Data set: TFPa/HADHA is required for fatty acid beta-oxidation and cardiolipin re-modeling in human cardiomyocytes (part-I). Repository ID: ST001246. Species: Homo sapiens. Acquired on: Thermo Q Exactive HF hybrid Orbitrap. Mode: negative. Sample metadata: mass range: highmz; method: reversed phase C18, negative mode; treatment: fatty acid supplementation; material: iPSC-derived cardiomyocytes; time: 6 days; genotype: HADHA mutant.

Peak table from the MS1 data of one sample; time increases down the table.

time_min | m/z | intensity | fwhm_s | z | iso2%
6.56 | 1811.404 | 2.0e4 | 3 | 1 | -
6.56 | 1810.369 | 1.9e4 | 1 | - | -
6.56 | 1711.348 | 1.9e4 | 4 | - | -
6.56 | 1719.352 | 1.8e4 | 1 | - | -
6.56 | 1603.225 | 1.7e4 | 5 | - | -
6.57 | 1515.223 | 1.3e5 | 5 | 1 | -
6.57 | 1664.332 | 7.9e4 | 6 | 1 | -
6.57 | 1355.877 | 7.1e4 | 5 | - | -
6.57 | 1738.341 | 6.9e4 | 4 | 1 | -
6.57 | 1539.263 | 6.0e4 | 4 | - | -
6.57 | 1664.855 | 5.4e4 | 3 | 2 | -
6.57 | 1319.135 | 5.1e4 | 4 | 1 | 48
6.57 | 1671.858 | 4.2e4 | 3 | 1 | 81
6.57 | 1565.238 | 3.8e4 | 6 | 1 | -
6.57 | 1677.368 | 3.0e4 | 2 | 2 | -
6.57 | 1684.872 | 2.9e4 | 3 | 1 | 91
6.57 | 1553.273 | 2.9e4 | 4 | 1 | 58
6.57 | 1828.338 | 2.9e4 | 4 | - | -
6.57 | 1658.853 | 2.8e4 | 3 | 1 | -
6.57 | 1357.883 | 2.7e4 | 4 | 1 | -
6.57 | 1479.988 | 2.5e4 | 11 | - | -
6.57 | 1661.832 | 2.4e4 | 4 | - | -
6.57 | 1403.117 | 2.2e4 | 3 | - | -
6.57 | 1428.122 | 2.1e4 | 5 | - | -
6.57 | 1818.414 | 2.0e4 | 4 | - | -
6.57 | 1723.326 | 1.9e4 | 6 | - | -
6.57 | 1417.906 | 1.8e4 | 4 | - | -
6.57 | 1392.174 | 1.8e4 | 3 | - | -
6.57 | 1707.848 | 1.8e4 | 4 | 2 | -
6.57 | 1613.786 | 1.7e4 | 4 | 1 | -
6.57 | 1706.354 | 3.9e4 | 4 | 1 | -
6.57 | 1212.303 | 1.9e4 | 3 | 1 | -
6.58 | 1651.847 | 2.7e4 | 3 | 2 | -
6.58 | 1215.301 | 2.2e4 | 3 | - | -
6.58 | 1693.350 | 1.9e4 | 2 | - | -
6.58 | 1475.159 | 1.8e4 | 4 | 1 | -
6.58 | 1885.867 | 1.7e4 | 3 | - | -
6.58 | 1647.832 | 2.5e4 | 4 | - | -
6.58 | 1653.355 | 2.0e4 | 3 | 1 | -
6.58 | 1367.982 | 1.7e4 | 4 | - | -
